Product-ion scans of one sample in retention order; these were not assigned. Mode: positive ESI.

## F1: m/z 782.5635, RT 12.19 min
strong (>30%): 184.072
medium (5-30%): 107.969 146.983 226.952 346.938 352.315 382.289 413.709 418.328 463.247 467.267 469.053 483.879 508.903 554.289 564.844 577.538 706.331 717.871 779.528 780.554 782.573

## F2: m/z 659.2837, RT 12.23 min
strong (>30%): 659.287
medium (5-30%): 616.184
weak (<5%): 148.115 156.983 238.957 240.237 241.191 243.940 318.885 323.186 334.176 343.207 435.283 441.860 479.328 541.904 557.154 559.144 612.424 616.118 617.175 637.342

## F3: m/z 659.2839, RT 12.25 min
strong (>30%): 659.288
medium (5-30%): 134.997 616.170 617.176
weak (<5%): 127.114 217.113 280.133 326.889 330.269 344.126 345.194 380.909 402.364 447.888 452.262 461.827 488.931 545.236 558.163 618.183 655.987 657.422

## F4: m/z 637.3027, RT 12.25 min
strong (>30%): 337.023 393.083 581.238 582.242 637.303
medium (5-30%): 147.115 148.119 163.018 164.020 239.044 338.045 339.765 351.165 357.271 394.086 469.116 470.118 525.176 526.189 527.198 583.257 635.495

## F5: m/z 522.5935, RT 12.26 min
strong (>30%): 522.596
medium (5-30%): 270.313
weak (<5%): 135.001 243.133 243.937 266.272 268.296 277.919 294.814 296.926 302.954 306.892 312.320 314.116 339.186 360.256 362.902 365.138 394.091 457.998 479.346 519.617

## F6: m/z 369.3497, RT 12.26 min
strong (>30%): 369.350
medium (5-30%): 105.069 109.097 123.115 133.100 134.123 135.012 135.114 147.117 149.132 160.116 161.133 165.172 175.149 201.165 205.187 215.181 243.217 248.239 259.242 270.976 287.280

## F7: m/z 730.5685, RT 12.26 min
strong (>30%): 184.073 589.554 590.555 591.559 730.575
medium (5-30%): 111.114 124.998 125.131 129.993 173.081 219.167 236.923 248.239 270.982 304.977 308.296 348.935 370.329 441.906 631.022 660.278 727.271

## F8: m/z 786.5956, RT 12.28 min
strong (>30%): 184.073 185.076
medium (5-30%): 149.137 153.056 166.063 210.114 226.949 294.865 313.105 380.959 411.380 418.918 427.241 482.130 495.572 518.960 600.495 613.094 650.585 784.115 784.569 786.595

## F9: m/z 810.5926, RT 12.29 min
strong (>30%): 184.073
medium (5-30%): 146.981 169.189 173.076 185.083 226.955 252.269 260.051 264.262 302.203 323.300 352.909 466.221 474.938 477.342 591.318 661.278 670.914 741.850 792.738 808.575 810.599

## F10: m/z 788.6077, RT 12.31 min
strong (>30%): 184.073 786.600
medium (5-30%): 124.998 135.001 158.957 185.072 195.977 226.176 227.948 243.934 258.055 313.087 321.910 420.892 449.013 457.266 482.882 502.780 518.828 553.965 655.757 769.665

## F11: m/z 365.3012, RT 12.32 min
strong (>30%): 365.302
medium (5-30%): 158.962 161.145 173.125 194.931 215.944 230.002 277.913 284.883 299.965 323.197 332.842 341.223 363.277 363.664

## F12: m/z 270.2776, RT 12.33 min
strong (>30%): 270.278
medium (5-30%): 97.995 107.084 119.082 133.096 134.998 149.127 159.113 160.124 188.163 201.908 202.868 206.930 231.060 246.937 253.111 268.299

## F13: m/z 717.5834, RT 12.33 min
strong (>30%): 184.073 717.581
medium (5-30%): 135.005 184.891 185.076 251.234 260.070 269.870 318.900 361.905 533.496 575.535 576.532 577.555 578.556 583.124 605.059 652.012 654.184 679.317 706.532 715.559

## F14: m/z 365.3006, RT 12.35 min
strong (>30%): 365.302
weak (<5%): 151.146 175.145 189.161 225.258 226.955 251.789 299.225 301.214 309.218 313.200 321.285 327.230 335.246 336.275 362.818 363.201 363.265 363.279 363.287

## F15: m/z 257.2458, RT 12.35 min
strong (>30%): 257.247
medium (5-30%): 89.061 103.075 111.083 121.101 123.114 125.099 131.105 139.103 145.123 149.134 153.122 159.130 163.144 173.151 188.013 191.186 201.182 215.135 215.202 219.217 254.909

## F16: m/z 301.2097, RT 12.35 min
strong (>30%): 301.212
medium (5-30%): 130.129 240.247 252.864 257.248 258.248 259.252 277.266 282.125 299.187
weak (<5%): 263.089

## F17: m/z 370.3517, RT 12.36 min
strong (>30%): 95.081 109.100 119.085 129.966 133.100 147.118 161.132 163.148 201.165 259.246 301.212 313.207 325.225 370.352
medium (5-30%): 105.064 107.088 110.103 149.132 190.164 218.193 295.186 368.197

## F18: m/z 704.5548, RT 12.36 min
strong (>30%): 184.072 365.302
medium (5-30%): 107.965 225.258 265.256 282.279 302.847 430.905 563.541 564.544 644.012 701.491 704.547
weak (<5%): 250.244 362.266 366.304 368.353 401.151 467.249 565.522 617.171 702.364

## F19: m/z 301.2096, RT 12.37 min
strong (>30%): 258.244 301.211
medium (5-30%): 105.067 111.083 177.049 217.157 234.939 240.234 258.292 259.175 259.243 275.258 283.209 285.229 299.159

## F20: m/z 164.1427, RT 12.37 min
strong (>30%): 134.096 135.103 164.143
medium (5-30%): 91.051 133.086 136.105 136.829 141.094 148.116 149.117 150.120 162.129

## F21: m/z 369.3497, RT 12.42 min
strong (>30%): 369.351
medium (5-30%): 105.069 109.098 121.098 133.101 135.118 136.118 147.116 148.120 149.132 158.965 161.133 163.142 174.109 175.142 179.187 203.179 230.198 273.256 301.211 312.228 313.288

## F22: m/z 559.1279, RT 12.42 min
strong (>30%): 559.131
medium (5-30%): 184.886 206.936 218.952 270.989 273.942 301.221 344.872 380.819 390.956 414.778 441.748 444.928 491.231 494.793 509.833 513.493 520.771 538.306 556.423 557.010 557.437

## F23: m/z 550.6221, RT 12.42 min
strong (>30%): 550.627
medium (5-30%): 107.969 133.086 135.008 135.163 153.132 241.194 244.970 253.909 269.190 270.982 296.905 297.341 298.337 388.069 469.169 495.231 508.324 508.962 522.279 546.310 548.074

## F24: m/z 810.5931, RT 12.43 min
strong (>30%): 184.073
medium (5-30%): 135.005 173.052 176.991 185.075 207.999 218.921 264.266 509.586 521.302 522.593 586.589 608.893 616.209 619.859 628.589 673.231 748.514 789.480 807.623 808.568 810.591

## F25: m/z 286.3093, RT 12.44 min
strong (>30%): 284.294 286.310
medium (5-30%): 94.071 102.092 105.067 131.121 135.001 142.079 176.150 193.873 213.146 243.173 243.990 245.157 261.893 266.279 268.300
weak (<5%): 216.922 282.142

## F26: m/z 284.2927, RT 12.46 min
strong (>30%): 284.295
weak (<5%): 102.087 114.089 114.130 116.039 129.993 132.990 181.153 207.876 264.327 268.293 282.279 282.754

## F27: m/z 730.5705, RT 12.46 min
strong (>30%): 184.072 589.554 591.562 730.579
medium (5-30%): 127.147 132.988 135.126 142.023 191.186 226.961 228.953 243.934 395.867 466.304 578.131 584.230 590.557 592.583 601.266 663.465 670.476 727.514

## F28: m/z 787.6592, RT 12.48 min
strong (>30%): 184.074
medium (5-30%): 95.085 111.110 149.122 184.020 185.075 263.238 352.293 401.334 403.115 446.903 447.289 498.305 514.283 518.307 532.311 603.537 604.530 706.050 720.796 784.560 787.669

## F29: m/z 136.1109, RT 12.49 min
strong (>30%): 121.088 136.112
medium (5-30%): 120.079 122.094 134.096
weak (<5%): 93.068 106.062 107.065 115.960 118.066 119.976 123.096 126.979 132.084

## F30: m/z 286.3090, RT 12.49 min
strong (>30%): 284.293 286.309
medium (5-30%): 131.082 155.072 175.147 187.111 229.049 233.091 242.857 266.259 268.305 270.278 271.244 274.146 284.161
weak (<5%): 186.091

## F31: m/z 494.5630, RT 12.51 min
strong (>30%): 494.565
weak (<5%): 134.998 149.132 171.011 188.155 240.270 242.282 270.324 281.841 288.925 331.685 340.187 407.293 433.359 449.258 464.722 475.228 476.331 477.470 492.330 492.418 492.551

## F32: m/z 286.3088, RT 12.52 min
strong (>30%): 286.310
medium (5-30%): 135.008 135.084 163.142 185.042 185.102 213.945 215.009 219.801 229.004 266.254 268.304 284.291

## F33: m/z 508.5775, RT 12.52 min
strong (>30%): 508.581
medium (5-30%): 111.116 176.052 184.885 284.326 285.296 309.211 310.837 325.699 327.854 339.208 341.028 371.966 396.814 421.946 431.253 464.869 465.787 467.313 490.526 491.461 505.565

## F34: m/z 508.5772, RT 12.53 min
strong (>30%): 508.580
medium (5-30%): 134.998 153.078 155.010 236.920 243.928 256.293 258.263 261.143 270.310 285.300 289.900 327.230 335.687 346.241 366.291 422.212 438.328 505.331 506.289 506.473 506.513

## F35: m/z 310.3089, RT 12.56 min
strong (>30%): 275.276 293.280 310.310
medium (5-30%): 97.065 109.099 124.118 125.098 135.114 151.117 158.962 159.980 170.155 177.163 184.171 212.199 221.231 226.221 226.946 240.227 251.235 254.249 275.816

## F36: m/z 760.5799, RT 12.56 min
strong (>30%): 184.074 760.578
medium (5-30%): 104.108 115.966 125.000 158.967 185.076 239.241 270.982 294.865 335.206 426.928 441.241 512.217 558.697 621.395 644.022 644.461 646.823 692.959 756.571 757.596

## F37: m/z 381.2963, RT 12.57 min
strong (>30%): 381.294
medium (5-30%): 135.005 158.959 187.032 221.231 284.900 296.141 312.970 314.204 316.112 334.801 339.184 340.158 363.296 379.237 379.286

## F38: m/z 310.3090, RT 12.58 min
strong (>30%): 310.311
medium (5-30%): 95.085 111.081 112.112 114.095 125.131 128.108 139.115 149.135 156.133 177.163 184.170 205.192 209.187 268.266 275.273 276.281 293.283 294.285
weak (<5%): 123.114 167.152 240.226

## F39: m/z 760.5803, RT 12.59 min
strong (>30%): 184.073 760.584
medium (5-30%): 135.003 185.073 207.016 230.014 260.963 320.882 352.895 361.970 373.199 405.340 411.901 430.864 575.326 578.523 605.901 672.219 690.929 756.551 757.569 758.565

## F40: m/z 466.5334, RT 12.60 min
strong (>30%): 466.535
medium (5-30%): 138.059 155.106 165.136 180.955 210.100 242.293 270.272 285.031 304.939 327.227 330.935 339.223 343.293 381.340 387.180 398.787 404.219 427.294 451.289 463.351 464.311

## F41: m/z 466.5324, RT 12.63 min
strong (>30%): 466.533
medium (5-30%): 120.987 124.114 134.996 200.950 242.277 253.098 270.977 334.198 344.278 345.039 362.655 391.303 421.284 422.973 423.362 437.300 444.823 458.284 464.259 464.324 464.525

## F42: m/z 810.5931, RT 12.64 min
strong (>30%): 184.073
medium (5-30%): 113.063 135.001 146.982 185.073 386.241 424.891 474.873 672.549 808.589 810.582
weak (<5%): 124.997 207.999 264.273 277.163 306.955 427.208 435.852 472.903 561.877 616.633 743.874

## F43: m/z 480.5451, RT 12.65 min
strong (>30%): 480.551
medium (5-30%): 135.015 137.060 196.172 200.945 240.268 250.260 334.780 354.257 364.876 464.517 478.349
weak (<5%): 233.255 243.130 329.203 413.276 423.338 437.166 438.295

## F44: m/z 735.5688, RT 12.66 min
strong (>30%): 184.074 591.566 592.569
medium (5-30%): 125.000 135.003 150.120 183.977 185.073 207.016 247.832 277.942 294.934 310.301 339.175 342.209 466.810 551.869 560.972 590.557 655.360 733.497 735.578

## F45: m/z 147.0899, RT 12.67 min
strong (>30%): 134.096 135.104
medium (5-30%): 103.957 105.952 106.063 120.080 121.961 123.963 131.959 132.066 133.072 133.960 136.099 145.072 147.090
weak (<5%): 122.966

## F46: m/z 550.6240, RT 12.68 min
strong (>30%): 550.626
medium (5-30%): 107.967 124.018 220.933 220.983 270.973 337.356 413.870 416.348 465.907 503.311 509.334
weak (<5%): 145.122 213.122 274.875 298.339 366.246 403.834 411.384 446.798 463.385 535.390

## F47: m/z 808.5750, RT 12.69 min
strong (>30%): 184.071 808.584
medium (5-30%): 123.113 124.999 134.998 146.984 185.076 226.962 262.931 478.348 518.502 540.908 600.865 603.526 624.590 625.517 626.589 627.582 629.528 724.096 739.559 794.681

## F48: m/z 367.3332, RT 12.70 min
strong (>30%): 367.335
medium (5-30%): 93.068 95.083 123.115 143.087 145.104 149.037 157.103 159.110 165.167 165.937 173.129 185.131 195.120 228.186 241.192 253.196 261.249 297.897 312.038 365.132 365.310

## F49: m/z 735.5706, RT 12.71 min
strong (>30%): 184.072 735.576
medium (5-30%): 125.002 166.071 185.076 200.953 259.086 271.992 309.292 314.864 443.934 475.302 590.552 591.568 592.552 594.565 690.484 700.451 710.750 731.577 732.595 733.589

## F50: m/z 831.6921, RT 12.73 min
strong (>30%): 184.072
medium (5-30%): 98.984 146.981 227.951 264.269 385.385 471.293 474.960 522.585 528.987 533.846 542.512 562.189 612.804 649.611 650.587 651.616 783.275 827.689 828.697 829.697 831.693

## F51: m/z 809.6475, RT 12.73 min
strong (>30%): 184.073
medium (5-30%): 121.073 123.111 125.002 146.978 150.136 184.882 185.076 226.953 264.271 265.961 366.905 552.313 577.515 604.542 605.563 625.511 626.586 632.636 683.109 806.594 809.647

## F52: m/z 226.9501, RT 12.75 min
strong (>30%): 116.972 139.106 139.990 143.957 156.067 170.080 184.201 184.955 194.098 206.158 208.174

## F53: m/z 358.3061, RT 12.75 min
strong (>30%): 358.308
medium (5-30%): 101.058 135.001 184.083 210.882 285.280 314.141 314.307 316.873 317.178 333.307 338.343 341.300 342.307

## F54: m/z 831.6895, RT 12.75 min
strong (>30%): 184.073
medium (5-30%): 146.981 200.948 216.919 254.893 346.215 357.000 381.301 390.374 413.267 450.964 494.568 589.528 608.863 629.589 652.606 697.846 699.229 762.543 776.588 783.815 831.689

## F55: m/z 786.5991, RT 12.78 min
strong (>30%): 184.074 786.601
medium (5-30%): 98.986 123.113 125.001 135.005 146.979 184.131 226.949 255.090 310.920 311.944 347.027 369.341 511.916 516.935 571.371 649.585 752.475 782.562 783.559 784.590

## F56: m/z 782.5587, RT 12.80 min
strong (>30%): 184.072 782.569
medium (5-30%): 140.150 146.979 150.135 200.956 217.943 246.865 265.244 320.957 441.241 447.922 484.821 509.927 542.488 585.572 586.387 587.370 725.565 734.567 752.509 780.549

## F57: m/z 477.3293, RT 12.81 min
strong (>30%): 135.003 149.055 163.117 184.899 201.860 218.943 226.964 254.287 255.027 270.311 270.986 309.978 337.209 340.940 363.213 433.342 443.749 474.317 475.323 477.334
medium (5-30%): 459.311 459.366

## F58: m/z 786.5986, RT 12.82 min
strong (>30%): 184.073
medium (5-30%): 107.969 125.009 146.982 158.965 166.058 185.069 244.986 256.252 260.937 321.888 430.906 566.894 577.510 584.908 603.539 668.859 672.612 766.252 782.598 784.506 786.606

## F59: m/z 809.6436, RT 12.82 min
strong (>30%): 184.073
medium (5-30%): 104.106 107.086 146.979 164.990 171.978 178.168 185.077 200.953 209.936 217.944 252.874 270.978 282.283 326.900 491.937 607.583 626.580 627.613 760.258 807.607 809.647

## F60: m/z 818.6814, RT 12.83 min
strong (>30%): 184.072
medium (5-30%): 185.079 186.080 226.961 243.211 815.687 816.682
weak (<5%): 128.951 166.065 177.049 243.996 264.269 383.285 388.125 443.221 444.865 506.921 596.955 684.890 724.836 803.545 816.549

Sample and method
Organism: Actinomyces naeslundii
Mass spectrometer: maXis
Study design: Oral bacterial isolate Actinomyces naeslundii was grown anaerobically in SHI medium and sampled at several time points to profile secreted peptidic small molecules by LC-MS/MS. The design compares extracts at different growth times, with two replicates each.
Time: 24 h
Medium: SHI medium
Material: bacterial culture extract
Study: Actinomyces naeslundi oral isolate
Repository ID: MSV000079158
